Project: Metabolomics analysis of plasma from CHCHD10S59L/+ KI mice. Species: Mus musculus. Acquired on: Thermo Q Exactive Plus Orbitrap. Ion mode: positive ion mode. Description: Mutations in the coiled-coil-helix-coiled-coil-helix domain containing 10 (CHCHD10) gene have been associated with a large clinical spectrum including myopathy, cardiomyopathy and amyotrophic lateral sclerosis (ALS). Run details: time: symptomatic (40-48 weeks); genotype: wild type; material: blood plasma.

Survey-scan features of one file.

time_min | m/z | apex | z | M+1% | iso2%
10.00 | 222.113 | 2.5e5 | - | - | -
10.01 | 527.851 | 5.5e5 | 1 | 34 | -
10.01 | 141.066 | 3.6e5 | 1 | 8 | -
10.01 | 316.224 | 3.5e5 | - | - | -
10.04 | 86.061 | 5.6e5 | - | - | -
10.04 | 74.097 | 8.9e5 | - | - | -
10.06 | 708.447 | 7.1e5 | 1 | 36 | 10
10.06 | 130.050 | 4.4e5 | - | - | -
10.07 | 692.416 | 5.5e5 | 1 | 41 | -
10.07 | 550.315 | 3.4e5 | 1 | 30 | -
10.07 | 176.165 | 3.1e5 | - | - | -
10.07 | 267.664 | 2.5e5 | - | - | -
10.07 | 88.076 | 1.7e6 | - | - | -
10.07 | 61.041 | 4.7e5 | - | - | -
10.08 | 106.087 | 1.5e6 | - | - | -
10.08 | 325.188 | 2.7e5 | - | - | -
10.08 | 128.071 | 1.6e6 | - | - | -
10.08 | 416.112 | 9.0e5 | - | - | -
10.08 | 58.066 | 3.7e5 | - | - | -
10.09 | 83.061 | 1.1e6 | - | - | -
10.09 | 127.051 | 6.6e5 | 1 | 8 | -
10.09 | 418.109 | 2.9e5 | - | - | -
10.09 | 141.959 | 7.1e5 | - | - | -
10.10 | 112.076 | 6.7e5 | 1 | 8 | -
10.11 | 582.321 | 6.8e5 | 1 | 43 | -
10.11 | 83.061 | 1.1e6 | - | - | -
10.11 | 578.347 | 5.6e5 | 1 | 28 | -
10.11 | 59.073 | 4.2e5 | - | - | -
10.11 | 60.081 | 2.8e5 | - | - | -
10.11 | 240.090 | 2.3e5 | - | - | -
10.12 | 58.066 | 1.8e6 | - | - | -
10.12 | 558.320 | 9.0e5 | 1 | 40 | -
10.12 | 175.108 | 6.4e5 | - | - | -
10.12 | 118.120 | 4.4e5 | - | - | -
10.12 | 294.687 | 2.9e5 | 2 | 47 | -
10.12 | 163.110 | 1.4e6 | - | - | -
10.12 | 112.076 | 6.2e5 | - | - | -
10.12 | 60.045 | 5.0e5 | - | - | -
10.12 | 574.315 | 3.6e5 | - | - | -
10.12 | 576.331 | 3.3e5 | - | - | -
10.12 | 542.326 | 3.0e5 | - | - | -
10.12 | 271.666 | 2.4e5 | - | - | -
10.13 | 506.362 | 2.5e5 | - | - | -
10.13 | 177.096 | 2.4e5 | - | - | -
10.13 | 236.939 | 3.3e5 | - | - | -
10.13 | 165.120 | 2.5e5 | - | - | -
10.13 | 59.074 | 7.4e5 | - | - | -
10.13 | 118.054 | 4.6e5 | - | - | -
10.14 | 102.092 | 1.7e6 | - | - | -
10.14 | 74.097 | 8.3e5 | - | - | -
10.14 | 103.040 | 8.0e5 | - | - | -
10.14 | 135.085 | 2.5e5 | - | - | -
10.14 | 494.813 | 2.5e5 | - | - | -
10.15 | 83.061 | 1.0e6 | - | - | -
10.15 | 319.223 | 8.3e5 | - | - | -
10.15 | 215.085 | 3.3e5 | - | - | -
10.15 | 102.056 | 2.8e5 | - | - | -
10.15 | 85.029 | 2.5e5 | - | - | -
10.15 | 60.082 | 2.7e5 | - | - | -
10.16 | 59.074 | 8.7e5 | - | - | -
10.16 | 539.355 | 9.4e5 | - | - | -
10.16 | 562.352 | 6.9e5 | - | - | -
10.16 | 74.061 | 5.5e5 | - | - | -
10.16 | 510.320 | 4.7e5 | - | - | -
10.17 | 162.057 | 5.6e5 | - | - | -
10.17 | 315.229 | 3.3e5 | - | - | -
10.17 | 140.068 | 1.2e6 | - | - | -
10.17 | 156.042 | 1.1e6 | - | - | -
10.17 | 255.134 | 4.5e5 | - | - | -
10.17 | 136.112 | 3.5e5 | - | - | -
10.17 | 81.071 | 2.5e5 | - | - | -
10.17 | 132.102 | 1.4e6 | - | - | -
10.17 | 159.115 | 3.3e5 | - | - | -
10.18 | 348.071 | 1.7e6 | - | - | -
10.18 | 141.959 | 9.4e5 | - | - | -
10.18 | 257.148 | 9.4e5 | - | - | -
10.18 | 113.964 | 4.7e5 | - | - | -
10.18 | 123.100 | 2.7e5 | - | - | -
10.18 | 317.256 | 2.4e5 | - | - | -
10.19 | 120.093 | 7.1e5 | - | - | -
10.19 | 61.041 | 6.4e5 | - | - | -
10.19 | 176.140 | 2.9e5 | - | - | -
10.19 | 86.061 | 6.3e5 | - | - | -
10.20 | 196.097 | 3.6e5 | - | - | -
10.21 | 61.041 | 4.7e5 | - | - | -
10.21 | 120.102 | 4.4e5 | - | - | -
10.21 | 100.076 | 4.3e5 | - | - | -
10.21 | 124.087 | 3.1e5 | - | - | -
10.21 | 162.168 | 2.4e5 | - | - | -
10.21 | 118.121 | 1.1e6 | - | - | -
10.21 | 524.373 | 2.3e5 | - | - | -
10.22 | 162.091 | 3.6e5 | - | - | -
10.23 | 61.041 | 5.3e5 | - | - | -
10.23 | 104.071 | 3.3e5 | - | - | -
10.24 | 74.097 | 8.5e5 | - | - | -
10.24 | 664.384 | 1.1e6 | - | - | -
10.24 | 72.082 | 5.3e5 | - | - | -
10.24 | 174.113 | 4.1e5 | - | - | -
10.25 | 112.076 | 5.6e5 | - | - | -
10.25 | 279.171 | 2.5e5 | - | - | -
10.25 | 558.320 | 1.0e6 | 1 | 24 | -
10.25 | 665.388 | 4.3e5 | 1 | 22 | -
10.26 | 132.077 | 1.2e6 | - | - | -
10.26 | 152.071 | 6.6e5 | - | - | -
10.26 | 480.346 | 2.9e5 | - | - | -
10.27 | 576.331 | 5.7e5 | 1 | 34 | -
10.27 | 72.082 | 5.9e5 | - | - | -
10.28 | 83.061 | 9.7e5 | - | - | -
10.29 | 86.061 | 5.6e5 | - | - | -
10.30 | 176.129 | 3.3e5 | - | - | -
10.30 | 540.368 | 3.3e5 | 1 | 36 | -
10.30 | 187.108 | 3.1e5 | - | - | -
10.31 | 61.041 | 5.5e5 | - | - | -
10.33 | 213.124 | 2.8e5 | - | - | -
10.33 | 189.124 | 8.2e5 | 1 | 15 | -
10.34 | 141.066 | 7.5e5 | 1 | 8 | -
10.34 | 556.303 | 4.1e5 | - | - | -
10.34 | 150.128 | 2.9e5 | - | - | -
10.35 | 72.082 | 5.7e5 | - | - | -
10.35 | 590.310 | 3.9e5 | 1 | 25 | -
10.36 | 112.076 | 5.5e5 | - | - | -
10.36 | 124.087 | 3.3e5 | - | - | -
10.36 | 104.108 | 1.1e6 | - | - | -
10.36 | 182.058 | 2.5e5 | - | - | -
10.36 | 145.100 | 8.7e5 | - | - | -
10.36 | 287.197 | 6.3e5 | - | - | -
10.36 | 84.081 | 4.8e5 | - | - | -
10.36 | 166.084 | 4.2e5 | - | - | -
10.36 | 267.134 | 3.5e5 | 1 | 18 | -
10.37 | 678.400 | 4.9e5 | 1 | 45 | -
10.37 | 60.045 | 4.5e5 | - | - | -
10.37 | 224.627 | 3.2e5 | 2 | 35 | -
10.37 | 259.666 | 1.2e6 | 1 | 12 | -
10.37 | 129.066 | 9.6e5 | - | - | -
10.37 | 58.066 | 4.0e5 | - | - | -
10.38 | 83.061 | 9.9e5 | - | - | -
10.38 | 582.342 | 2.4e5 | 1 | 28 | -
10.39 | 547.386 | 5.7e5 | - | - | -
10.39 | 260.168 | 3.7e5 | - | - | -
10.39 | 114.092 | 5.3e5 | - | - | -
10.40 | 574.315 | 5.7e5 | - | - | -
10.40 | 527.851 | 6.4e5 | 1 | 33 | -
10.41 | 61.041 | 4.8e5 | - | - | -
10.41 | 454.330 | 3.1e5 | 1 | 32 | -
10.42 | 198.088 | 1.2e6 | 1 | 8 | -
10.42 | 83.061 | 1.1e6 | - | - | -
10.43 | 600.331 | 4.2e5 | - | - | -
10.43 | 141.959 | 6.7e5 | - | - | -
10.43 | 113.964 | 3.9e5 | - | - | -
10.44 | 104.108 | 1.8e6 | 1 | 5 | -
10.44 | 204.124 | 5.2e5 | - | - | -
10.45 | 572.297 | 1.1e6 | 1 | 26 | 5
10.45 | 588.271 | 3.9e5 | 1 | 34 | -
10.45 | 614.310 | 2.8e5 | 1 | 38 | -
10.45 | 508.305 | 6.9e5 | - | - | -
10.45 | 539.356 | 5.4e5 | - | - | -
10.46 | 130.050 | 2.3e5 | - | - | -
10.46 | 132.077 | 8.2e5 | - | - | -
10.47 | 538.352 | 1.7e6 | - | - | -
10.47 | 532.304 | 2.6e5 | 1 | 43 | -
10.49 | 566.310 | 4.6e5 | 1 | 28 | -
10.49 | 61.041 | 4.8e5 | - | - | -
10.49 | 533.371 | 3.5e5 | 1 | 26 | -
10.50 | 191.103 | 1.0e6 | - | - | -
10.51 | 112.076 | 7.2e5 | 1 | 7 | -
10.51 | 152.071 | 3.2e5 | 1 | 10 | -
10.51 | 72.045 | 3.3e5 | - | - | -
10.52 | 119.090 | 7.0e5 | - | - | -
10.52 | 564.295 | 4.0e5 | 1 | 26 | -
10.52 | 61.041 | 5.1e5 | - | - | -
10.52 | 70.066 | 4.9e5 | - | - | -
10.52 | 577.334 | 2.9e5 | - | - | -
10.54 | 650.368 | 1.3e6 | 1 | 35 | 9
10.56 | 61.041 | 4.7e5 | - | - | -
10.58 | 578.347 | 4.5e5 | - | - | -
10.58 | 130.050 | 2.6e5 | - | - | -
10.59 | 508.305 | 1.4e6 | 1 | 28 | -
10.59 | 518.325 | 2.3e5 | 1 | 33 | -
10.61 | 61.041 | 5.0e5 | - | - | -
10.61 | 265.155 | 3.4e5 | 1 | 19 | -
10.62 | 592.326 | 1.8e6 | 1 | 29 | -
10.63 | 614.311 | 3.6e5 | 1 | 35 | -
10.63 | 190.119 | 5.9e5 | 1 | 9 | -
10.64 | 112.076 | 5.4e5 | - | - | -
10.65 | 61.041 | 4.8e5 | - | - | -
10.66 | 548.300 | 1.3e6 | 1 | 30 | -
10.66 | 512.336 | 1.2e6 | 1 | 28 | 6
10.66 | 594.342 | 3.5e5 | 1 | 35 | -
10.67 | 61.041 | 5.2e5 | - | - | -
10.67 | 112.076 | 5.2e5 | - | - | -
10.68 | 102.056 | 7.7e5 | 1 | 6 | -
10.69 | 130.050 | 5.4e5 | - | - | -
10.69 | 74.097 | 8.5e5 | - | - | -
10.70 | 141.959 | 7.9e5 | - | - | -
10.70 | 114.092 | 5.0e5 | - | - | -
10.72 | 201.124 | 3.2e5 | - | - | -
10.72 | 176.111 | 2.8e5 | - | - | -
10.73 | 138.055 | 1.5e6 | - | - | -
10.73 | 179.005 | 1.1e6 | 1 | 6 | -
10.73 | 166.087 | 8.0e5 | 1 | 11 | -
10.73 | 130.050 | 4.7e5 | - | - | -
10.75 | 566.310 | 9.9e5 | 1 | 32 | -
10.75 | 61.041 | 4.9e5 | - | - | -
10.75 | 72.082 | 5.8e5 | 1 | 6 | -
10.75 | 130.050 | 5.1e5 | - | - | -
10.76 | 113.071 | 6.4e5 | 1 | 8 | -
10.76 | 112.076 | 5.8e5 | - | - | -
10.76 | 102.092 | 4.0e5 | - | - | -
10.76 | 619.447 | 2.7e5 | 1 | 39 | -
10.77 | 198.085 | 7.1e5 | 1 | 8 | -
10.77 | 574.314 | 5.6e5 | 1 | 28 | -
10.77 | 130.050 | 4.6e5 | - | - | -
10.77 | 576.331 | 9.0e5 | 1 | 29 | -
10.77 | 70.066 | 6.1e5 | 1 | 5 | -
10.77 | 214.059 | 2.9e5 | - | - | -
10.77 | 436.247 | 2.8e5 | - | - | -
10.77 | 267.664 | 2.7e5 | 2 | 37 | -
10.78 | 510.320 | 3.4e5 | 1 | 29 | -
10.78 | 114.055 | 3.4e5 | - | - | -
10.78 | 143.082 | 8.9e5 | 1 | 7 | -
10.79 | 450.226 | 2.6e5 | 1 | 25 | -
10.79 | 187.145 | 6.0e5 | 1 | 11 | -
10.79 | 534.320 | 3.8e5 | 1 | 32 | -
10.79 | 61.041 | 4.6e5 | - | - | -
10.80 | 114.092 | 4.8e5 | - | - | -
10.81 | 167.082 | 5.5e5 | 1 | 9 | -
10.83 | 61.041 | 5.3e5 | - | - | -
10.83 | 494.813 | 2.6e5 | - | - | -
10.83 | 303.884 | 2.4e5 | - | - | -
10.84 | 230.150 | 3.8e5 | - | - | -
10.84 | 112.076 | 5.4e5 | - | - | -
10.86 | 86.061 | 7.3e5 | - | - | -
10.87 | 694.431 | 3.1e5 | 1 | 45 | 12
10.89 | 178.087 | 3.2e5 | 1 | 12 | -
10.91 | 229.119 | 2.7e5 | 1 | 15 | -
10.95 | 614.348 | 3.9e5 | 2 | 90 | -
10.97 | 112.076 | 5.0e5 | - | - | -
10.98 | 112.076 | 4.9e5 | - | - | -
11.00 | 141.959 | 8.3e5 | - | - | -
11.00 | 680.416 | 3.0e5 | 1 | 32 | -
11.00 | 482.253 | 3.9e5 | 1 | 24 | -
11.00 | 556.399 | 2.6e5 | 1 | 26 | -
11.01 | 312.028 | 4.3e5 | 1 | 14 | 18
11.01 | 309.130 | 4.1e5 | 1 | 10 | -
11.01 | 616.327 | 2.7e5 | 1 | 42 | 16
11.01 | 239.064 | 1.3e6 | 1 | 10 | -
11.01 | 229.155 | 1.1e6 | - | - | -
11.01 | 255.038 | 8.8e5 | 1 | 11 | -
11.01 | 114.092 | 5.0e5 | - | - | -
11.02 | 276.102 | 1.2e6 | - | - | -
11.02 | 262.140 | 5.9e5 | 1 | 13 | -
11.02 | 168.049 | 3.0e5 | - | - | -
11.03 | 199.072 | 9.9e5 | 1 | 10 | -
11.03 | 594.342 | 5.7e5 | 1 | 32 | -
11.03 | 61.041 | 5.0e5 | - | - | -
11.03 | 74.024 | 2.9e5 | - | - | -
11.03 | 102.056 | 1.7e6 | 1 | 5 | -
11.03 | 143.082 | 1.5e6 | 1 | 7 | -
11.03 | 149.027 | 8.3e5 | 1 | 8 | -
11.03 | 144.982 | 7.4e5 | 1 | 8 | -
11.03 | 145.097 | 5.8e5 | 1 | 9 | -
11.03 | 73.029 | 2.6e5 | - | - | -
11.04 | 113.964 | 5.0e5 | - | - | -
11.04 | 433.158 | 4.7e5 | 1 | 23 | -
11.04 | 562.085 | 1.8e6 | 1 | 27 | 6
11.04 | 564.295 | 1.2e6 | 1 | 29 | -
11.04 | 70.066 | 4.5e5 | - | - | -
11.04 | 604.290 | 3.6e5 | - | - | -
11.04 | 608.321 | 3.3e5 | - | - | -
11.04 | 520.341 | 2.3e5 | - | - | -
11.04 | 218.080 | 5.3e5 | - | - | -
11.04 | 167.057 | 3.9e5 | - | - | -
11.05 | 159.969 | 5.6e5 | - | - | -
11.05 | 60.045 | 4.6e5 | - | - | -
11.05 | 345.021 | 2.6e5 | - | - | -
11.05 | 235.093 | 2.5e5 | - | - | -
11.06 | 498.357 | 5.6e5 | 1 | 31 | -
11.06 | 614.311 | 5.2e5 | 1 | 42 | -
11.06 | 173.092 | 4.0e5 | - | - | -
11.06 | 466.258 | 2.9e5 | 1 | 29 | -
11.06 | 141.959 | 1.2e6 | - | - | -
11.06 | 300.025 | 3.2e5 | - | - | -
11.06 | 215.067 | 3.0e5 | - | - | -
11.07 | 566.311 | 1.2e6 | 1 | 32 | -
11.07 | 113.964 | 5.9e5 | - | - | -
11.07 | 708.041 | 4.6e5 | 1 | 35 | 11
11.07 | 691.014 | 1.3e6 | 1 | 46 | 14
11.07 | 293.099 | 1.1e6 | 1 | 15 | -
11.07 | 147.085 | 3.9e5 | - | - | -
11.07 | 486.962 | 2.9e5 | - | - | -
11.08 | 159.077 | 7.3e5 | - | - | -
11.08 | 131.082 | 2.4e5 | - | - | -
11.09 | 598.337 | 4.6e5 | - | - | -
11.09 | 336.193 | 3.8e5 | 1 | 20 | -
11.09 | 442.972 | 2.8e5 | - | - | -
11.09 | 130.967 | 2.5e5 | - | - | -
11.10 | 474.226 | 4.0e5 | 1 | 25 | -
11.10 | 154.990 | 3.8e5 | - | - | -
11.10 | 470.252 | 2.6e5 | 1 | 30 | -
11.10 | 381.987 | 2.5e5 | - | - | -
11.12 | 61.041 | 5.2e5 | - | - | -
11.14 | 496.341 | 1.0e6 | 1 | 33 | -
11.14 | 568.326 | 8.6e5 | 1 | 34 | -
11.14 | 680.416 | 2.4e5 | 1 | 42 | -
11.16 | 367.992 | 5.4e5 | 1 | 12 | -
11.16 | 383.966 | 2.9e5 | - | - | -
11.17 | 652.384 | 4.4e5 | 1 | 34 | -
11.17 | 384.216 | 8.2e5 | 1 | 18 | -
11.18 | 464.242 | 3.0e5 | 1 | 30 | -
11.20 | 591.314 | 4.0e5 | - | - | -
11.24 | 148.043 | 1.5e6 | 1 | 6 | 6
11.24 | 638.368 | 3.3e5 | 1 | 30 | -
11.24 | 112.076 | 5.3e5 | - | - | -
11.25 | 590.310 | 1.3e6 | - | - | -
11.27 | 74.097 | 8.4e5 | - | - | -
11.28 | 61.041 | 5.4e5 | - | - | -
11.29 | 452.242 | 2.6e5 | - | - | -
11.30 | 454.221 | 3.2e5 | - | - | -
11.31 | 72.082 | 4.2e5 | - | - | -
11.32 | 568.326 | 1.5e6 | 1 | 29 | -
11.33 | 309.193 | 7.1e5 | 1 | 17 | -
11.35 | 440.242 | 1.0e6 | 1 | 20 | -
11.35 | 480.237 | 1.0e6 | 1 | 22 | 4
11.35 | 198.088 | 3.4e5 | - | - | -
11.36 | 112.076 | 5.3e5 | - | - | -
11.37 | 604.408 | 2.6e5 | - | - | -
11.38 | 112.076 | 5.1e5 | 1 | 9 | -
11.42 | 144.102 | 1.4e6 | 1 | 8 | -
11.43 | 532.305 | 2.5e5 | - | - | -
11.43 | 86.061 | 6.1e5 | - | - | -
11.43 | 509.336 | 2.9e5 | 1 | 31 | -
11.44 | 275.661 | 2.8e5 | 2 | 28 | -
11.44 | 590.310 | 5.3e5 | 1 | 32 | -
11.45 | 144.982 | 1.2e6 | 1 | 5 | 43
11.45 | 160.061 | 9.8e5 | 1 | 7 | -
11.45 | 132.066 | 4.9e5 | - | - | -
11.45 | 229.119 | 1.1e6 | 1 | 13 | -
11.45 | 496.341 | 6.5e5 | 1 | 24 | -
11.45 | 309.130 | 4.0e5 | 1 | 15 | -
11.45 | 606.305 | 2.7e5 | - | - | -
11.46 | 622.301 | 4.1e5 | 1 | 31 | -
11.46 | 112.076 | 6.2e5 | - | - | -
11.46 | 114.092 | 5.3e5 | - | - | -
11.47 | 442.221 | 2.6e5 | - | - | -
11.47 | 439.221 | 2.3e5 | 1 | 24 | -
11.47 | 143.082 | 6.1e5 | 1 | 11 | -
11.48 | 480.237 | 3.7e5 | 1 | 24 | -
11.48 | 566.311 | 2.9e5 | - | - | -
11.50 | 466.221 | 4.4e5 | 1 | 27 | -
11.50 | 550.315 | 3.7e5 | 1 | 34 | -
11.51 | 448.211 | 6.0e5 | 1 | 24 | -
11.51 | 152.071 | 2.5e5 | - | - | -
11.53 | 464.242 | 3.6e5 | 1 | 21 | -
11.57 | 216.064 | 2.8e5 | - | - | -
11.60 | 438.226 | 1.3e6 | 1 | 21 | 3
11.61 | 61.041 | 5.3e5 | - | - | -
11.63 | 100.076 | 3.5e5 | - | - | -
11.64 | 212.103 | 4.6e5 | - | - | -
11.64 | 462.226 | 3.5e5 | 1 | 23 | -
11.65 | 426.226 | 2.7e5 | - | - | -
11.65 | 84.960 | 5.6e5 | - | - | -
11.65 | 466.221 | 3.7e5 | - | - | -
11.67 | 442.221 | 1.2e6 | 1 | 20 | -
11.72 | 608.321 | 4.5e5 | 1 | 35 | -
11.76 | 141.066 | 9.6e5 | 1 | 6 | -
11.79 | 424.211 | 3.0e5 | - | - | -
11.84 | 434.195 | 5.9e5 | - | - | -
11.86 | 143.997 | 4.6e5 | - | - | -
11.88 | 83.061 | 1.3e6 | - | - | -
11.88 | 440.242 | 2.8e5 | 1 | 25 | -
11.90 | 478.221 | 4.2e5 | 1 | 26 | -
11.92 | 143.997 | 4.7e5 | - | - | -
11.95 | 104.071 | 3.0e5 | - | - | -
11.95 | 113.964 | 3.6e5 | - | - | -
11.96 | 425.214 | 4.6e5 | 1 | 15 | -
11.96 | 571.345 | 2.8e5 | - | - | -
11.97 | 61.041 | 5.3e5 | - | - | -
11.97 | 496.341 | 6.1e5 | 1 | 20 | -
11.98 | 570.342 | 9.3e5 | - | - | -
11.99 | 113.964 | 3.9e5 | - | - | -
12.02 | 61.041 | 5.1e5 | - | - | -
12.03 | 478.300 | 2.6e5 | - | - | -
12.04 | 428.206 | 1.7e6 | 1 | 17 | -
12.05 | 438.226 | 2.6e5 | 1 | 25 | -
12.06 | 468.237 | 1.4e6 | 1 | 23 | -
12.08 | 113.964 | 4.0e5 | - | - | -
12.08 | 241.155 | 3.1e5 | - | - | -
12.08 | 72.082 | 4.0e5 | - | - | -
12.08 | 120.102 | 3.5e5 | - | - | -
12.08 | 185.024 | 2.7e5 | - | - | -
12.12 | 420.179 | 2.9e5 | 1 | 27 | -
12.14 | 61.041 | 5.0e5 | - | - | -
12.14 | 496.341 | 3.9e5 | - | - | -
12.15 | 475.789 | 1.2e6 | 2 | 59 | -
12.16 | 119.090 | 4.3e5 | - | - | -
12.17 | 125.987 | 1.7e6 | - | - | -
12.19 | 61.041 | 4.9e5 | - | - | -
12.21 | 72.082 | 3.9e5 | - | - | -
12.22 | 114.092 | 5.1e5 | - | - | -
12.23 | 84.960 | 8.0e5 | - | - | -
